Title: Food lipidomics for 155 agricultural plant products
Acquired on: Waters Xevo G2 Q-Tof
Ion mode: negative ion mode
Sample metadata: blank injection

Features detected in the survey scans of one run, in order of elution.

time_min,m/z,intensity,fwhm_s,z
1.30,132.868,1.5e2,4,-
1.30,184.948,5.8e1,2,-
1.31,199.801,3.1e2,1,-
1.31,299.001,1.4e2,1,-
1.32,195.903,2.5e2,2,-
1.32,206.974,2.1e2,3,-
1.32,149.910,1.9e2,2,-
1.32,195.809,1.8e2,3,-
1.32,106.043,1.4e2,2,-
1.32,107.023,9.5e1,2,-
1.33,257.818,3.8e2,2,-
1.33,142.040,9.8e1,2,-
1.33,121.038,1.8e2,3,-
1.34,216.877,3.2e2,1,-
1.34,243.906,3.0e2,2,-
1.34,142.884,3.0e2,1,-
1.34,134.033,1.8e2,1,-
1.34,255.821,1.5e2,2,-
1.34,206.971,2.6e2,2,-
1.36,130.043,7.4e1,2,-
1.36,142.881,1.7e2,3,-
1.36,199.808,1.3e2,3,-
1.36,123.055,2.3e2,1,-
1.37,134.869,1.8e2,2,-
1.37,106.042,1.5e2,2,-
1.38,122.896,3.1e2,3,-
1.38,144.885,1.6e2,2,-
1.38,164.834,1.4e2,3,-
1.38,106.036,1.0e2,2,-
1.39,107.021,8.3e1,3,-
1.39,134.863,2.3e2,3,-
1.40,122.893,2.9e2,2,-
1.40,187.876,2.1e2,3,-
1.40,121.041,1.8e2,5,-
1.40,222.842,8.1e1,3,-
1.41,214.877,3.7e2,1,-
1.41,221.847,2.9e2,1,-
1.42,160.844,3.6e2,4,-
1.42,122.897,1.7e2,3,-
1.42,134.035,1.4e2,3,-
1.43,324.716,2.9e2,5,-
1.43,106.042,2.1e2,2,-
1.43,134.866,2.1e2,5,-
1.44,221.840,3.8e2,2,-
1.44,146.937,2.4e2,3,-
1.44,132.869,2.1e2,2,-
1.44,182.924,1.8e2,2,-
1.44,180.927,1.7e2,2,-
1.44,195.809,3.4e2,5,-
1.44,164.841,1.2e2,2,-
1.44,184.944,1.2e2,2,-
1.44,206.975,1.0e2,2,-
1.44,184.925,8.6e1,2,-
1.45,210.952,3.8e2,3,-
1.45,122.892,2.5e2,4,-
1.46,144.880,3.5e2,3,-
1.47,293.180,2.6e2,2,-
1.47,341.047,2.7e2,2,-
1.48,322.718,3.9e2,1,-
1.48,132.863,2.6e2,2,-
1.48,136.052,2.5e2,3,-
1.48,107.022,1.3e2,2,-
1.49,170.885,2.5e2,3,-
1.49,320.716,3.6e2,2,-
1.49,216.879,2.9e2,1,-
1.49,106.040,2.3e2,2,-
1.50,142.882,1.7e2,4,-
1.50,137.005,7.9e1,2,-
1.50,119.023,5.1e1,2,-
1.50,132.869,3.0e2,2,-
1.50,136.862,2.0e2,3,-
1.50,255.822,1.5e2,4,-
1.51,243.899,1.9e2,3,-
1.52,299.003,1.1e2,4,-
1.52,195.812,3.0e2,2,-
1.52,182.837,2.7e2,1,-
1.52,324.713,1.9e2,7,-
1.52,164.836,1.3e2,2,-
1.52,134.036,1.3e2,4,-
1.53,106.045,2.4e2,2,-
1.53,261.898,1.6e2,2,-
1.54,325.185,2.8e2,4,-
1.54,243.906,2.0e2,2,-
1.54,146.942,1.0e2,2,-
1.54,138.016,6.6e1,2,-
1.55,320.713,2.9e2,2,-
1.55,134.869,1.5e2,3,-
1.55,341.047,1.4e2,2,-
1.55,255.824,2.1e2,3,-
1.55,184.952,1.3e2,2,-
1.56,214.883,3.0e2,2,-
1.56,170.886,3.6e2,2,-
1.56,182.921,1.6e2,3,-
1.56,339.925,6.8e1,2,-
1.57,162.838,4.0e2,4,-
1.57,221.847,4.0e2,4,-
1.57,134.866,2.2e2,3,-
1.57,216.886,1.5e2,1,-
1.57,144.885,2.3e2,2,-
1.57,263.893,1.6e2,3,-
1.58,148.050,2.9e2,2,-
1.58,132.866,2.4e2,3,-
1.59,144.880,2.8e2,2,-
1.59,146.881,1.0e2,3,-
1.60,191.021,1.1e2,2,-
1.60,142.881,2.8e2,4,-
1.60,149.915,9.9e1,2,-
1.60,195.914,1.3e2,1,-
1.61,195.815,3.7e2,2,-
1.61,143.868,3.4e2,1,-
1.61,122.895,3.2e2,4,-
1.61,106.038,1.4e2,5,-
1.61,197.807,3.7e2,6,-
1.61,121.046,1.4e2,3,-
1.62,210.948,3.1e2,4,-
1.62,216.873,2.4e2,2,-
1.62,195.908,2.2e2,3,-
1.62,194.905,1.4e2,3,-
1.62,295.040,8.2e1,3,-
1.62,261.893,2.9e2,4,-
1.62,181.053,1.8e2,1,-
1.62,144.875,1.8e2,3,-
1.62,178.980,1.6e2,3,-
1.63,221.843,3.0e2,4,-
1.63,136.863,1.3e2,2,-
1.64,160.842,3.6e2,6,-
1.64,243.902,3.6e2,2,-
1.64,137.004,1.3e2,3,-
1.65,170.884,2.8e2,2,-
1.65,195.811,3.0e2,4,-
1.65,144.884,3.3e2,2,-
1.66,322.722,3.3e2,1,-
1.67,255.824,1.6e2,2,-
1.67,107.022,3.6e2,2,-
1.67,143.867,3.3e2,5,-
1.67,195.906,1.4e2,2,-
1.68,299.003,1.6e2,1,-
1.68,120.057,8.8e1,2,-
1.68,178.977,2.4e2,2,-
1.68,132.865,1.7e2,3,-
1.69,107.028,2.4e2,3,-
1.70,180.923,1.2e2,2,-
1.70,136.864,9.9e1,3,-
1.71,160.845,4.0e2,2,-
1.71,170.882,2.0e2,3,-
1.71,102.949,1.4e2,2,-
1.72,195.808,2.7e2,2,-
1.72,257.823,2.5e2,2,-
1.72,124.891,8.8e1,2,-
1.72,191.027,1.8e2,2,-
1.73,199.807,1.5e2,2,-
1.73,164.833,1.2e2,3,-
1.74,143.861,2.2e2,2,-
1.74,120.053,1.3e2,2,-
1.74,106.038,2.2e2,3,-
1.74,134.990,5.1e1,3,-
1.75,130.040,2.0e2,1,-
1.75,185.867,1.2e2,2,-
1.75,107.024,1.5e2,6,-
1.76,214.879,3.6e2,4,-
1.76,160.844,2.7e2,2,-
1.76,134.036,2.2e2,2,-
1.77,255.825,2.3e2,6,-
1.77,252.999,1.1e2,2,-
1.78,160.840,3.9e2,6,-
1.78,216.878,1.9e2,3,-
1.78,142.882,2.3e2,3,-
1.78,136.050,1.7e2,1,-
1.79,134.864,2.1e2,3,-
1.79,148.052,2.0e2,3,-
1.81,257.819,2.2e2,4,-
1.81,191.856,1.2e2,4,-
1.82,106.042,1.0e2,6,-
1.83,143.866,3.5e2,5,-
1.83,322.714,3.4e2,3,-
1.83,144.884,2.6e2,5,-
1.83,122.894,2.1e2,3,-
1.83,597.323,1.3e2,4,-
1.85,109.038,3.8e2,3,-
1.85,164.835,3.0e2,2,-
1.85,299.202,2.0e2,2,-
1.86,170.888,2.1e2,3,-
1.87,341.054,2.9e2,2,-
1.87,195.903,2.9e2,3,-
1.87,160.847,2.8e2,2,-
1.87,143.861,2.5e2,2,-
1.87,191.016,2.5e2,3,-
1.87,322.716,3.2e2,4,-
1.88,255.823,3.7e2,1,-
1.88,324.717,3.6e2,2,-
1.88,199.804,2.9e2,2,-
1.88,142.038,1.0e2,3,-
1.88,210.953,2.6e2,2,-
1.89,143.867,3.4e2,3,-
1.89,119.027,8.6e1,2,-
1.89,261.891,1.7e2,5,-
1.89,260.931,1.3e2,2,-
1.89,182.836,1.0e2,3,-
1.90,221.846,3.3e2,2,-
1.90,180.924,1.2e2,2,-
1.91,195.812,3.2e2,6,-
1.91,257.819,2.2e2,1,-
1.91,195.910,1.7e2,2,-
1.92,299.207,1.9e2,2,-
1.92,169.879,1.6e2,4,-
1.92,146.963,1.0e2,3,-
1.92,160.048,9.7e1,2,-
1.92,130.041,1.7e2,1,-
1.93,199.802,9.5e1,2,-
1.94,245.892,1.7e2,3,-
1.94,180.914,2.1e2,3,-
1.94,142.882,1.7e2,2,-
1.95,320.714,3.7e2,3,-
1.95,107.024,1.9e2,3,-
1.95,111.009,3.6e2,1,-
1.95,134.865,1.9e2,2,-
1.96,261.893,2.3e2,2,-
1.96,146.034,2.1e2,1,-
1.96,122.031,8.0e1,2,-
1.97,143.869,3.0e2,1,-
1.97,133.038,8.4e1,3,-
1.97,109.041,2.5e2,2,-
1.97,146.940,2.3e2,2,-
1.98,199.810,2.8e2,2,-
1.98,170.881,2.0e2,2,-
1.98,195.907,1.9e2,5,-
1.98,144.885,1.4e2,2,-
1.98,146.967,2.1e2,1,-
1.99,136.866,1.3e2,2,-
1.99,243.899,3.5e2,2,-
1.99,124.054,1.3e2,2,-
1.99,119.025,1.6e2,2,-
2.00,216.875,3.3e2,1,-
2.00,299.203,1.4e2,3,-
2.01,214.881,2.7e2,4,-
2.01,144.882,2.7e2,1,-
2.01,107.022,1.2e2,1,-
2.02,210.949,2.8e2,1,-
2.02,134.038,1.7e2,2,-
2.03,134.866,2.6e2,2,-
2.03,132.869,1.9e2,3,-
2.03,123.056,9.0e1,1,-
2.03,143.864,2.6e2,2,-
2.03,263.887,2.5e2,1,-
2.03,149.914,7.4e1,3,-
2.03,192.029,7.0e1,2,-
2.04,191.018,2.1e2,1,-
2.04,106.039,1.9e2,2,-
2.04,136.054,2.7e2,2,-
2.04,206.970,8.9e1,3,-
2.05,322.720,3.6e2,2,-
2.05,121.040,1.4e2,1,-
2.05,144.877,3.0e2,2,-
2.05,195.815,2.1e2,2,-
2.06,169.873,1.2e2,3,-
2.08,257.819,2.3e2,2,-
2.08,119.026,1.5e2,3,-
2.08,130.043,7.6e1,3,-
2.09,197.806,3.0e2,3,-
2.09,107.026,2.2e2,1,-
2.09,261.890,1.9e2,2,-
2.09,195.809,2.4e2,2,-
2.09,135.021,1.7e2,2,-
2.09,178.977,9.0e1,3,-
2.10,124.890,3.0e2,2,-
2.10,214.885,2.6e2,2,-
2.11,132.869,2.8e2,2,-
2.11,191.024,1.6e2,1,-
2.11,180.925,2.1e2,2,-
2.12,122.889,1.7e2,2,-
2.12,102.949,1.4e2,3,-
2.13,134.867,2.0e2,2,-
2.13,170.880,1.4e2,3,-
2.13,122.894,1.3e2,2,-
2.13,143.864,2.9e2,6,-
2.13,142.878,3.2e2,2,-
2.13,107.023,1.9e2,2,-
2.13,216.880,1.2e2,2,-
2.14,146.940,1.5e2,3,-
2.14,182.838,2.1e2,4,-
2.15,168.892,1.9e2,2,-
2.15,168.989,1.3e2,2,-
2.15,107.027,3.0e2,3,-
2.15,322.719,2.7e2,3,-
2.16,191.020,2.2e2,4,-
2.17,122.029,9.3e1,4,-
2.17,756.315,8.1e1,3,-
2.18,134.035,3.4e2,2,-
2.22,551.353,3.6e2,5,-
2.22,130.040,2.2e2,2,-
2.22,255.822,1.7e2,2,-
2.22,430.636,1.6e2,4,-
2.22,191.017,3.2e2,2,-
2.22,146.876,1.5e2,2,-
2.23,144.883,2.1e2,4,-
2.23,341.050,1.3e2,2,-
2.23,257.820,4.0e2,2,-
2.23,320.722,3.6e2,3,-
2.23,106.041,1.3e2,1,-
2.23,217.852,8.0e1,2,-
2.24,131.035,2.4e2,1,-
2.24,216.892,9.0e1,2,-
2.25,170.886,3.8e2,3,-
2.25,142.884,2.4e2,3,-
2.25,628.360,2.9e2,1,-
2.25,206.972,2.5e2,2,-
2.25,119.023,1.2e2,2,-
2.26,221.842,3.8e2,5,-
2.26,121.040,3.7e2,1,-
2.26,144.055,7.4e1,2,-
2.26,243.907,1.3e2,2,-
2.26,223.838,1.2e2,2,-
2.27,143.866,2.1e2,3,-
2.27,322.720,3.4e2,4,-
2.27,261.897,2.0e2,2,-
2.27,122.036,8.2e1,1,-
2.27,132.868,2.2e2,3,-
2.28,299.203,2.0e2,2,-
2.28,194.913,1.9e2,1,-
2.28,134.034,1.7e2,2,-
2.29,199.805,2.3e2,2,-
2.29,185.865,1.5e2,1,-
2.29,255.821,2.1e2,5,-
2.30,106.040,2.3e2,2,-
2.30,148.054,1.2e2,2,-
2.30,142.886,2.6e2,4,-
2.30,143.869,2.2e2,2,-
2.30,122.893,2.0e2,8,-
2.31,257.822,2.0e2,2,-
2.31,214.881,3.4e2,6,-
2.31,324.715,3.1e2,4,-
2.31,164.837,2.2e2,2,-
2.32,169.881,1.7e2,4,-
2.32,320.707,3.4e2,2,-
2.32,318.718,3.0e2,2,-
2.32,157.043,1.4e2,3,-
2.32,210.947,1.2e2,2,-
2.33,322.714,3.4e2,3,-
2.33,134.867,2.6e2,4,-
2.33,263.885,1.4e2,2,-
2.33,191.021,3.4e2,4,-
2.33,119.027,9.0e1,2,-
2.33,148.048,8.6e1,2,-
2.34,243.901,2.4e2,3,-
2.34,611.390,1.8e2,2,-
2.35,214.878,3.6e2,4,-
2.37,189.859,3.8e2,1,-
2.37,136.052,2.3e2,2,-
2.37,144.882,3.1e2,3,-
2.38,107.025,1.3e2,6,-
2.39,168.885,3.6e2,2,-
2.39,142.882,2.6e2,1,-
2.39,121.041,1.8e2,4,-
2.39,222.841,1.3e2,2,-
2.39,255.821,3.0e2,1,-
2.40,299.200,2.5e2,2,-
2.40,134.864,6.6e1,3,-
2.41,189.859,3.7e2,4,-
2.41,191.016,1.5e2,3,-
2.41,106.042,1.4e2,3,-
2.42,144.056,1.0e2,5,-
2.42,199.803,2.2e2,3,-
2.42,322.714,3.5e2,2,-
2.43,610.383,3.8e2,2,-
2.43,199.807,1.4e2,2,-
2.45,324.720,1.3e2,4,-
2.46,111.006,7.8e1,2,-
2.46,168.891,3.2e2,3,-
2.46,119.025,2.8e2,3,-
2.46,305.935,2.0e2,1,-
2.47,255.825,2.6e2,4,-
2.48,263.887,3.4e2,2,-
2.48,142.884,1.8e2,3,-
2.48,168.881,2.9e2,2,-
2.48,259.815,2.1e2,2,-
2.48,136.051,2.0e2,1,-
2.49,137.009,1.4e2,3,-
2.50,148.047,1.5e2,2,-
2.50,122.893,9.9e1,4,-
2.51,255.827,2.6e2,2,-
2.51,106.040,1.9e2,3,-
2.51,263.889,1.2e2,2,-
2.51,188.857,1.2e2,2,-
2.52,109.039,3.2e2,2,-
2.52,143.865,3.1e2,3,-
2.52,148.053,1.1e2,1,-
2.52,168.889,2.3e2,2,-
2.53,132.866,1.2e2,4,-
2.54,170.882,1.5e2,1,-
2.54,255.822,3.4e2,3,-
2.54,146.879,9.4e1,2,-
2.55,164.835,1.2e2,3,-
2.55,164.833,1.4e2,3,-
2.55,171.064,1.1e2,1,-
2.56,318.726,2.6e2,2,-
2.56,199.809,2.2e2,2,-
2.56,122.892,1.1e2,2,-
2.56,107.028,1.9e2,2,-
2.56,134.865,1.5e2,4,-
2.57,146.966,3.9e2,2,-
